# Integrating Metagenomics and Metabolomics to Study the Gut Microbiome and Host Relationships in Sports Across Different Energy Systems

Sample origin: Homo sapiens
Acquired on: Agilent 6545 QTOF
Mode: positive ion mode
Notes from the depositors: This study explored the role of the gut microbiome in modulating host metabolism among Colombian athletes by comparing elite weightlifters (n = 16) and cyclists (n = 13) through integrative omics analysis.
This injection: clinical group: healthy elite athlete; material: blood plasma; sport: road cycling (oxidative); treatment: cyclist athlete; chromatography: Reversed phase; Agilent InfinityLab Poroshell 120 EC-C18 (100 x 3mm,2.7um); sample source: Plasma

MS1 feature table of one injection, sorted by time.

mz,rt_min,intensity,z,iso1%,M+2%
88.932,1.30,6.3e3,1,7,-
192.066,1.32,2.1e3,-,-,-
146.060,1.34,7.7e3,1,18,-
136.076,1.34,6.6e3,-,-,-
120.045,1.34,4.3e3,-,-,-
209.092,1.34,2.7e3,-,-,-
174.055,1.34,1.8e3,-,-,-
117.057,1.35,4.0e3,-,-,-
120.056,1.35,1.6e3,-,-,-
121.106,1.37,5.4e3,-,-,-
105.070,1.37,5.1e3,1,14,39
112.051,1.37,4.5e3,-,-,-
79.055,1.37,3.6e3,-,-,-
104.070,1.37,3.4e3,-,-,-
149.059,1.37,2.4e3,-,-,-
131.049,1.39,7.5e3,-,-,-
102.047,1.39,7.3e3,-,-,-
121.065,1.39,4.3e3,-,-,-
511.089,1.39,3.0e3,1,29,-
104.077,1.39,2.4e3,-,-,-
101.039,1.39,1.6e3,-,-,-
119.089,1.39,1.6e3,-,-,-
104.086,1.39,1.4e3,-,-,-
84.938,1.39,1.3e3,-,-,-
51.023,1.40,1.3e3,-,-,-
102.947,1.40,1.2e3,-,-,-
122.054,1.44,1.2e3,-,-,-
290.160,1.44,1.2e3,-,-,-
138.964,1.44,1.2e3,-,-,-
293.116,1.45,5.7e3,-,-,-
132.098,1.45,2.5e3,-,-,-
117.935,1.52,1.8e3,-,-,-
108.913,1.54,1.3e3,-,-,-
182.082,1.55,1.8e3,-,-,-
99.958,1.57,1.7e3,-,-,-
73.945,1.62,6.1e3,-,-,-
75.974,1.62,1.5e3,-,-,-
290.161,1.63,1.2e3,-,-,-
118.942,1.67,1.6e3,-,-,-
220.118,1.67,1.4e3,-,-,-
353.267,1.67,1.2e3,-,-,-
88.952,1.68,1.5e3,-,-,-
181.072,1.70,2.6e3,-,-,-
138.066,1.70,1.2e3,-,-,-
252.072,1.72,1.4e3,-,-,-
60.987,1.73,7.3e3,-,-,-
79.006,1.73,1.2e3,-,-,-
384.115,1.75,2.7e3,-,-,-
96.938,1.75,1.2e3,-,-,-
73.938,1.75,1.2e3,-,-,-
180.088,1.78,4.9e3,-,-,-
173.081,1.80,1.6e3,-,-,-
56.050,1.82,1.3e3,-,-,-
232.154,1.83,7.4e3,1,16,-
156.974,1.83,1.3e3,-,-,-
381.297,1.83,1.2e3,-,-,-
113.106,1.85,1.1e3,-,-,-
55.935,1.87,3.4e3,-,-,-
106.942,1.87,2.8e3,-,-,-
152.071,1.88,6.0e3,-,-,-
293.145,1.90,1.2e3,-,-,-
77.941,1.92,1.4e3,-,-,-
121.028,1.93,1.1e3,-,-,-
100.956,1.95,1.3e3,-,-,-
185.129,1.96,1.2e3,-,-,-
125.107,1.96,1.2e3,-,-,-
98.060,1.98,5.7e3,1,12,-
143.118,1.98,2.6e3,-,-,-
100.076,1.98,1.4e3,-,-,-
97.008,2.01,1.9e3,-,-,-
70.065,2.01,1.1e3,-,-,-
105.935,2.10,5.3e3,-,-,-
71.940,2.10,2.9e3,-,-,-
130.966,2.13,1.1e3,-,-,-
89.940,2.15,2.5e3,-,-,-
171.023,2.16,1.2e3,-,-,-
140.952,2.18,1.4e3,-,-,-
102.947,2.18,1.3e3,-,-,-
222.113,2.25,1.7e3,-,-,-
132.045,2.26,1.6e3,-,-,-
85.945,2.30,2.4e3,-,-,-
82.945,2.31,1.3e3,-,-,-
75.974,2.33,1.5e3,-,-,-
959.964,2.33,1.2e3,-,-,-
114.092,2.34,3.6e3,-,-,-
156.081,2.34,1.2e3,-,-,-
184.076,2.36,1.6e3,-,-,-
93.070,2.41,1.1e3,-,-,-
103.054,2.44,6.2e3,1,13,-
550.099,2.44,3.8e3,1,33,-
105.070,2.44,3.6e3,-,-,-
141.057,2.44,2.9e3,-,-,-
119.079,2.44,2.0e3,-,-,-
128.061,2.44,2.0e3,-,-,-
98.951,2.44,1.2e3,-,-,-
116.050,2.46,6.5e3,-,-,-
189.100,2.46,5.7e3,-,-,-
463.106,2.46,4.4e3,1,40,-
127.054,2.46,4.3e3,-,-,-
754.189,2.46,2.7e3,1,30,-
77.039,2.46,2.7e3,-,-,-
157.076,2.46,2.7e3,-,-,-
128.050,2.46,2.5e3,-,-,-
140.050,2.46,2.4e3,-,-,-
147.087,2.46,2.3e3,-,-,-
409.187,2.46,2.3e3,-,-,-
637.236,2.46,2.2e3,-,-,-
158.084,2.46,1.9e3,-,-,-
145.107,2.46,1.8e3,-,-,-
227.079,2.46,1.8e3,-,-,-
116.071,2.46,1.4e3,-,-,-
173.071,2.46,1.4e3,-,-,-
666.189,2.46,1.3e3,-,-,-
243.052,2.48,1.2e3,-,-,-
221.093,2.48,1.1e3,-,-,-
160.085,2.56,1.8e3,-,-,-
304.176,2.56,1.5e3,-,-,-
99.958,2.59,1.6e3,-,-,-
128.951,2.61,1.5e3,-,-,-
100.956,2.64,1.9e3,-,-,-
261.144,2.66,2.0e3,-,-,-
959.964,2.66,1.6e3,-,-,-
485.358,2.66,1.5e3,-,-,-
149.060,2.69,1.2e3,-,-,-
132.045,2.71,3.2e3,-,-,-
72.985,2.71,1.2e3,-,-,-
71.950,2.72,1.2e3,-,-,-
162.056,2.76,1.5e3,-,-,-
173.039,2.76,1.1e3,-,-,-
121.072,2.79,1.6e3,-,-,-
73.938,2.79,1.3e3,-,-,-
97.952,2.81,1.3e3,-,-,-
293.117,2.81,1.2e3,-,-,-
135.044,2.82,5.2e3,-,-,-
107.049,2.84,2.8e3,-,-,-
102.091,2.84,2.3e3,-,-,-
244.154,2.84,2.2e3,-,-,-
302.196,2.84,1.6e3,-,-,-
134.060,2.91,2.9e3,-,-,-
132.044,2.91,2.9e3,-,-,-
133.052,2.91,2.8e3,-,-,-
106.065,2.91,1.3e3,-,-,-
206.916,2.91,1.1e3,-,-,-
247.144,2.96,7.4e3,1,27,-
143.073,2.96,4.4e3,-,-,-
170.060,2.96,3.4e3,-,-,-
115.055,2.96,2.9e3,-,-,-
142.066,2.96,2.0e3,-,-,-
117.057,2.96,1.9e3,-,-,-
67.998,2.96,1.4e3,-,-,-
117.070,2.97,1.8e3,-,-,-
102.947,2.97,1.1e3,-,-,-
72.946,2.99,2.3e3,-,-,-
93.984,2.99,2.0e3,-,-,-
195.122,3.00,1.2e3,-,-,-
197.129,3.02,3.6e3,-,-,-
120.081,3.02,2.7e3,-,-,-
57.935,3.02,1.1e3,-,-,-
166.087,3.02,1.1e3,-,-,-
102.013,3.04,1.1e3,-,-,-
118.943,3.05,1.3e3,-,-,-
165.055,3.07,2.1e3,-,-,-
113.964,3.09,3.4e3,-,-,-
158.987,3.09,1.3e3,-,-,-
246.170,3.10,5.0e3,-,-,-
190.089,3.12,1.2e3,-,-,-
353.267,3.17,1.1e3,-,-,-
187.097,3.22,2.7e3,-,-,-
105.045,3.22,2.2e3,-,-,-
95.049,3.22,1.4e3,-,-,-
85.945,3.24,2.7e3,-,-,-
302.196,3.24,1.3e3,-,-,-
293.192,3.25,1.2e3,-,-,-
123.117,3.27,3.0e3,-,-,-
202.107,3.27,2.6e3,-,-,-
193.139,3.27,1.4e3,-,-,-
102.091,3.29,3.8e3,-,-,-
402.213,3.29,1.4e3,-,-,-
170.914,3.29,1.1e3,-,-,-
147.076,3.32,2.8e3,-,-,-
136.076,3.32,2.4e3,-,-,-
287.100,3.33,7.0e3,1,20,-
303.075,3.33,2.4e3,-,-,-
265.119,3.33,2.3e3,-,-,-
84.045,3.33,1.2e3,-,-,-
129.066,3.33,1.1e3,-,-,-
246.170,3.35,2.5e3,-,-,-
327.201,3.38,1.5e3,-,-,-
174.185,3.45,1.5e3,-,-,-
97.008,3.47,1.7e3,-,-,-
77.941,3.57,1.7e3,-,-,-
128.951,3.57,1.5e3,-,-,-
599.391,3.60,1.7e3,1,42,-
67.998,3.60,1.2e3,-,-,-
388.255,3.62,1.3e3,-,-,-
222.113,3.63,1.8e3,-,-,-
99.967,3.63,1.4e3,-,-,-
371.228,3.65,2.9e3,1,13,-
90.903,3.65,1.2e3,-,-,-
280.155,3.66,6.5e3,1,25,-
377.146,3.66,1.6e3,-,-,-
340.260,3.66,1.4e3,-,-,-
685.391,3.68,1.5e3,1,45,-
140.951,3.70,1.2e3,-,-,-
132.102,3.73,1.3e3,-,-,-
302.197,3.78,1.4e3,-,-,-
118.097,3.80,1.7e3,-,-,-
123.117,3.80,1.3e3,-,-,-
201.160,3.80,1.2e3,-,-,-
194.973,3.80,1.1e3,-,-,-
599.391,3.81,3.4e3,1,36,-
346.009,3.81,2.6e3,1,36,-
179.987,3.81,1.1e3,-,-,-
102.091,3.83,2.1e3,-,-,-
70.942,3.86,2.3e3,-,-,-
432.281,3.91,3.2e3,1,32,-
415.253,3.91,1.8e3,-,-,-
173.107,3.91,1.5e3,-,-,-
119.061,3.93,3.9e3,-,-,-
195.092,3.93,2.2e3,-,-,-
114.055,4.06,1.7e3,-,-,-
130.065,4.06,1.6e3,-,-,-
319.166,4.08,5.7e3,-,-,-
247.093,4.09,1.3e3,-,-,-
476.307,4.13,4.5e3,-,-,-
459.280,4.13,2.6e3,-,-,-
120.081,4.16,1.1e3,-,-,-
350.209,4.19,1.2e3,2,71,-
699.406,4.21,6.1e3,1,38,11
453.344,4.23,6.8e3,1,36,-
105.070,4.26,1.2e3,-,-,-
93.984,4.28,1.9e3,-,-,-
128.951,4.29,1.2e3,-,-,-
520.333,4.32,6.1e3,-,-,-
75.974,4.34,1.3e3,-,-,-
72.946,4.36,2.4e3,-,-,-
112.100,4.41,1.3e3,-,-,-
260.186,4.46,3.7e3,-,-,-
77.941,4.46,1.2e3,-,-,-
120.081,4.47,1.6e3,-,-,-
243.006,4.47,1.1e3,-,-,-
102.091,4.49,1.7e3,-,-,-
102.013,4.49,1.7e3,-,-,-
564.359,4.51,5.1e3,-,-,-
460.275,4.56,1.9e3,-,-,-
130.065,4.62,6.8e3,1,15,-
160.075,4.62,1.5e3,-,-,-
100.957,4.64,1.5e3,-,-,-
608.386,4.65,3.8e3,1,34,-
57.935,4.65,1.2e3,-,-,-
566.428,4.67,7.0e3,1,34,-
120.081,4.67,1.2e3,-,-,-
77.941,4.69,1.2e3,-,-,-
151.075,4.69,1.2e3,-,-,-
239.091,4.72,4.8e3,-,-,-
193.086,4.72,4.7e3,-,-,-
504.302,4.75,3.0e3,-,-,-
430.243,4.77,1.6e3,-,-,-
132.081,4.77,1.3e3,-,-,-
243.006,4.77,1.3e3,-,-,-
149.045,4.80,2.7e3,-,-,-
151.024,4.80,2.6e3,-,-,-
652.411,4.80,2.4e3,-,-,-
225.132,4.80,1.2e3,-,-,-
117.935,4.84,1.7e3,-,-,-
72.946,4.85,2.1e3,-,-,-
77.941,4.90,1.7e3,-,-,-
171.081,4.94,2.3e3,-,-,-
548.328,4.95,3.8e3,-,-,-
130.065,4.95,2.5e3,-,-,-
135.080,4.95,1.5e3,-,-,-
170.061,4.97,1.8e3,-,-,-
679.510,5.00,4.2e3,1,40,-
114.091,5.00,1.2e3,-,-,-
71.949,5.00,1.2e3,-,-,-
140.951,5.00,1.2e3,-,-,-
106.992,5.02,2.6e3,-,-,-
97.008,5.02,1.8e3,-,-,-
81.938,5.03,4.1e3,-,-,-
194.118,5.03,3.7e3,-,-,-
99.958,5.03,1.3e3,-,-,-
165.055,5.08,1.7e3,-,-,-
592.354,5.10,3.4e3,1,39,-
247.096,5.10,1.1e3,-,-,-
444.245,5.13,1.5e3,-,-,-
959.966,5.13,1.1e3,-,-,-
102.014,5.15,1.4e3,-,-,-
197.081,5.17,1.3e3,-,-,-
636.380,5.25,4.2e3,1,42,-
100.956,5.25,1.4e3,-,-,-
67.998,5.25,1.3e3,-,-,-
396.803,5.25,1.1e3,-,-,-
98.994,5.27,2.7e3,-,-,-
77.039,5.33,1.5e3,-,-,-
206.917,5.33,1.3e3,-,-,-
488.270,5.35,3.2e3,-,-,-
156.974,5.36,1.5e3,-,-,-
601.266,5.38,5.8e3,1,32,-
680.408,5.40,2.4e3,-,-,-
76.944,5.41,1.3e3,-,-,-
255.211,5.43,1.3e3,-,-,-
286.202,5.45,5.3e3,1,25,-
453.344,5.45,1.9e3,-,-,-
149.060,5.46,1.4e3,-,-,-
93.984,5.50,1.9e3,-,-,-
132.103,5.51,1.1e3,-,-,-
532.296,5.53,5.0e3,-,-,-
300.147,5.53,4.5e3,-,-,-
299.139,5.53,3.8e3,-,-,-
286.130,5.53,2.3e3,-,-,-
583.254,5.53,2.0e3,-,-,-
287.138,5.53,1.4e3,-,-,-
586.375,5.53,1.1e3,-,-,-
72.946,5.56,2.2e3,-,-,-
75.974,5.58,1.4e3,-,-,-
77.039,5.65,1.6e3,-,-,-
99.958,5.68,1.4e3,-,-,-
576.324,5.69,4.1e3,1,27,-
170.060,5.71,2.3e3,-,-,-
222.113,5.71,1.6e3,-,-,-
620.349,5.83,5.2e3,1,35,-
102.947,5.83,1.5e3,-,-,-
308.186,5.93,1.3e3,-,-,-
331.206,5.94,2.3e3,-,-,-
664.376,5.96,3.8e3,-,-,-
310.201,5.96,1.9e3,-,-,-
416.353,6.01,7.8e3,1,31,-
464.193,6.01,2.7e3,-,-,-
852.510,6.01,1.9e3,-,-,-
121.072,6.01,1.6e3,-,-,-
135.118,6.04,1.6e3,-,-,-
299.139,6.06,1.1e3,-,-,-
402.300,6.07,2.3e3,-,-,-
708.402,6.07,1.5e3,-,-,-
122.054,6.11,1.1e3,-,-,-
73.938,6.12,1.5e3,-,-,-
430.332,6.16,2.6e3,-,-,-
118.098,6.17,1.2e3,-,-,-
89.940,6.19,2.0e3,-,-,-
144.081,6.19,1.5e3,-,-,-
103.054,6.21,2.7e3,-,-,-
119.088,6.21,1.4e3,-,-,-
102.055,6.21,1.2e3,-,-,-
273.221,6.22,2.8e3,-,-,-
299.138,6.22,1.2e3,-,-,-
428.316,6.24,1.3e3,-,-,-
185.097,6.26,1.6e3,-,-,-
310.202,6.29,3.0e3,-,-,-
327.197,6.31,2.0e3,-,-,-
269.191,6.31,1.2e3,-,-,-
121.064,6.32,3.9e3,1,12,-
121.072,6.32,1.5e3,-,-,-
414.337,6.32,1.5e3,-,-,-
229.142,6.32,1.2e3,-,-,-
255.211,6.34,2.9e3,-,-,-
615.244,6.34,1.4e3,-,-,-
91.955,6.34,1.1e3,-,-,-
332.244,6.35,6.0e3,1,25,-
361.201,6.37,5.9e3,-,-,-
440.317,6.42,6.8e3,1,34,-
494.295,6.42,4.3e3,-,-,-
185.096,6.45,1.4e3,-,-,-
97.952,6.45,1.3e3,-,-,-
77.039,6.47,1.6e3,-,-,-
102.013,6.47,1.1e3,-,-,-
165.091,6.52,1.2e3,-,-,-
151.075,6.54,2.2e3,-,-,-
128.951,6.55,1.3e3,-,-,-
185.096,6.62,5.6e3,-,-,-
389.124,6.62,2.5e3,-,-,-
243.006,6.62,1.6e3,-,-,-
223.152,6.64,1.4e3,-,-,-
302.234,6.65,2.0e3,-,-,-
229.086,6.67,4.0e3,-,-,-
67.998,6.67,1.4e3,-,-,-
183.081,6.68,4.2e3,-,-,-
221.191,6.68,3.8e3,-,-,-
412.321,6.68,1.2e3,-,-,-
586.232,6.70,7.3e3,1,31,-
231.101,6.70,1.1e3,-,-,-
312.217,6.72,1.6e3,-,-,-
117.935,6.72,1.3e3,-,-,-
103.054,6.77,1.2e3,-,-,-
299.110,6.83,2.2e3,1,17,-
157.050,6.83,2.1e3,-,-,-
478.299,6.85,7.2e3,-,-,-
105.070,6.90,1.8e3,-,-,-
102.092,6.90,1.4e3,-,-,-
270.279,6.92,2.5e3,-,-,-
79.007,6.93,1.1e3,-,-,-
478.300,6.95,2.5e3,-,-,-
118.942,6.95,1.4e3,-,-,-
113.964,6.98,2.6e3,-,-,-
464.120,7.00,3.4e3,-,-,-
270.198,7.00,2.5e3,-,-,-
489.173,7.00,1.6e3,-,-,-
147.117,7.00,1.6e3,-,-,-
159.117,7.00,1.5e3,-,-,-
121.101,7.00,1.4e3,-,-,-
133.101,7.00,1.2e3,-,-,-
